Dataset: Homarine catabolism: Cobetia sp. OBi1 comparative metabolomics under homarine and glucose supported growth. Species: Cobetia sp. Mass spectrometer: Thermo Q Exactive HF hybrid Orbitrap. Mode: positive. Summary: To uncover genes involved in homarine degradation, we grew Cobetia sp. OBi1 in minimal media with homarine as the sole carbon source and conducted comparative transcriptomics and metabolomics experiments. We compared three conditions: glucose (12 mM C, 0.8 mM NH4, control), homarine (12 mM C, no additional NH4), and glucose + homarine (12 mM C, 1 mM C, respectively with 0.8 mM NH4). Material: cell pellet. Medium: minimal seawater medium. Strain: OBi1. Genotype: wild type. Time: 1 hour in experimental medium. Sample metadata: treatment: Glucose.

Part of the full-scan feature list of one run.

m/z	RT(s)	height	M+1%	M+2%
60.058	496	3.4e4	-	-
220.134	496	2.1e4	-	-
117.114	496	2.0e4	-	-
477.163	496	1.9e4	-	-
539.132	496	1.9e4	-	-
84.045	496	1.4e4	-	-
129.066	496	1.1e4	-	-
145.080	496	1.1e4	-	-
117.139	496	1.1e4	-	-
210.059	496	1.0e4	-	-
108.057	496	9.8e3	-	-
167.107	496	9.1e3	-	-
247.084	496	8.3e3	-	-
138.055	497	7.4e4	-	-
186.076	497	4.6e4	-	-
368.067	497	4.0e4	-	-
302.146	497	3.9e4	-	-
387.163	497	1.3e4	-	-
448.027	497	1.3e4	-	-
115.042	497	1.2e4	-	-
135.067	497	1.1e4	-	-
114.128	497	1.1e4	-	-
128.048	497	1.1e4	-	-
171.049	497	1.0e4	-	-
198.113	497	8.1e3	-	-
153.091	498	3.7e4	-	-
144.066	498	2.9e4	-	-
119.084	498	2.7e4	-	-
198.124	498	2.0e4	-	-
348.067	498	1.8e4	-	-
147.077	498	1.5e4	-	-
126.055	498	1.2e4	-	-
288.254	498	1.0e4	-	-
222.098	499	7.0e4	-	-
176.092	499	2.9e4	-	-
235.081	499	1.6e4	-	-
114.987	499	1.3e4	-	-
116.985	499	1.1e4	-	-
279.020	499	1.0e4	-	-
160.097	500	1.1e4	-	-
203.103	500	9.4e3	-	-
182.033	500	8.9e3	-	-
121.076	501	1.0e4	-	-
127.123	501	9.6e3	-	-
136.051	501	9.3e3	-	-
93.045	502	2.0e4	-	-
227.034	502	1.2e4	-	-
313.144	503	2.4e4	-	-
420.122	503	2.1e4	-	-
255.121	503	1.7e4	-	-
163.076	503	1.6e4	-	-
218.063	503	1.1e4	-	-
143.082	503	1.1e4	-	-
315.301	503	1.0e4	-	-
272.259	503	8.3e3	-	-
209.019	503	8.3e3	-	-
115.076	503	8.2e3	-	-
228.196	504	7.4e4	-	-
395.143	504	7.0e4	17	-
162.113	504	3.7e4	-	-
190.050	504	3.5e4	-	-
228.144	504	2.9e4	-	-
257.154	504	2.9e4	-	-
187.037	504	2.2e4	-	-
98.985	504	2.0e4	-	-
155.087	504	1.6e4	-	-
243.155	504	1.5e4	-	-
225.146	504	1.2e4	-	-
234.186	504	1.1e4	-	-
438.380	504	9.1e3	-	-
101.116	504	8.1e3	-	-
258.118	504	6.0e4	-	-
276.128	504	4.5e4	-	-
193.010	504	4.2e4	-	-
331.083	504	2.9e4	-	-
272.134	504	2.6e4	-	-
242.123	504	2.5e4	-	-
146.093	504	1.7e4	-	-
137.046	504	1.4e4	-	-
196.081	504	1.4e4	-	-
79.125	504	1.3e4	-	-
376.118	504	1.1e4	-	-
136.971	504	1.1e4	-	-
172.097	504	1.0e4	-	-
132.056	504	1.0e4	-	-
157.042	505	8.0e4	-	-
125.131	505	5.4e4	-	-
110.035	505	3.1e4	-	-
328.086	505	1.6e4	-	-
190.013	505	1.2e4	-	-
313.176	505	1.2e4	-	-
273.131	505	1.1e4	-	-
153.054	506	6.6e4	-	-
153.041	506	5.8e4	-	-
135.030	506	4.8e4	-	-
755.021	506	4.4e4	-	-
759.015	506	4.3e4	-	-
309.101	506	3.4e4	-	-
131.043	506	2.9e4	-	-
113.000	506	2.6e4	-	-
306.104	506	2.4e4	-	-
213.108	506	2.3e4	-	-
216.107	506	2.2e4	-	-
80.949	506	2.0e4	-	-
161.096	506	1.8e4	-	-
195.088	506	1.7e4	-	-
229.200	506	1.4e4	-	-
154.134	506	1.3e4	-	-
170.065	506	1.3e4	-	-
85.068	506	9.1e3	-	-
415.212	506	8.5e3	-	-
127.140	507	3.1e4	-	-
753.023	507	2.1e4	-	-
185.076	507	1.4e4	-	-
763.009	507	1.3e4	-	-
227.032	507	1.1e4	-	-
67.042	507	1.0e4	-	-
359.104	507	9.1e3	-	-
155.557	507	8.4e3	-	-
120.093	507	8.1e3	-	-
761.012	508	2.8e4	-	-
256.264	508	1.1e4	-	-
150.113	508	9.0e3	-	-
148.097	509	1.6e4	-	-
186.060	509	1.3e4	-	-
60.058	510	3.7e4	-	-
188.055	510	1.3e4	-	-
180.102	510	8.7e3	-	-
139.050	511	5.6e4	-	-
107.061	511	4.0e4	-	-
232.120	511	3.0e4	-	-
106.066	511	2.4e4	-	-
120.081	511	2.0e4	-	-
198.098	511	2.0e4	-	-
97.051	511	1.9e4	-	-
134.097	511	1.4e4	-	-
336.327	511	1.1e4	-	-
140.057	511	1.1e4	-	-
126.078	511	1.0e4	-	-
171.186	511	9.7e3	-	-
202.217	511	8.8e3	-	-
96.056	512	7.0e4	-	-
216.086	512	6.8e4	-	-
96.045	512	6.6e4	-	-
757.018	512	4.8e4	-	-
69.045	512	4.5e4	-	-
120.056	512	4.3e4	-	-
119.069	512	3.8e4	-	-
84.056	512	3.0e4	-	-
85.052	512	2.5e4	-	-
144.081	512	1.7e4	-	-
148.112	512	1.6e4	-	-
117.103	512	1.4e4	-	-
107.071	512	1.3e4	-	-
90.056	512	1.1e4	-	-
100.051	512	9.7e3	-	-
243.207	512	9.2e3	-	-
150.092	512	9.0e3	-	-
284.134	512	8.6e3	-	-
126.055	512	8.1e3	-	-
220.118	513	6.2e4	-	-
158.027	513	4.2e4	-	-
242.223	513	3.2e4	-	-
121.051	513	2.1e4	-	-
233.112	513	1.5e4	-	-
193.134	513	1.3e4	-	-
91.042	513	1.3e4	-	-
210.059	513	1.2e4	-	-
82.066	513	1.2e4	-	-
226.054	513	1.2e4	-	-
217.107	513	9.3e3	-	-
241.060	513	9.1e3	-	-
122.097	514	6.6e4	-	-
94.066	514	6.0e4	-	-
223.097	514	5.1e4	-	-
129.103	514	2.2e4	-	-
137.108	514	1.3e4	-	-
128.144	514	1.1e4	-	-
124.112	514	9.3e3	-	-
184.072	515	2.4e4	-	-
167.070	515	2.3e4	-	-
244.118	515	1.3e4	-	-
140.082	515	1.2e4	-	-
186.186	515	1.1e4	-	-
447.348	516	1.4e4	-	-
226.181	516	1.1e4	-	-
154.134	516	9.7e3	-	-
164.057	517	3.1e4	-	-
112.112	517	1.9e4	-	-
140.144	517	1.4e4	-	-
208.181	517	1.2e4	-	-
155.118	517	1.0e4	-	-
280.151	517	1.0e4	-	-
136.022	517	9.4e3	-	-
182.068	517	9.1e3	-	-
186.197	517	7.9e3	-	-
93.045	518	2.5e4	-	-
133.063	518	1.9e4	-	-
207.124	518	1.2e4	-	-
156.139	518	1.1e4	-	-
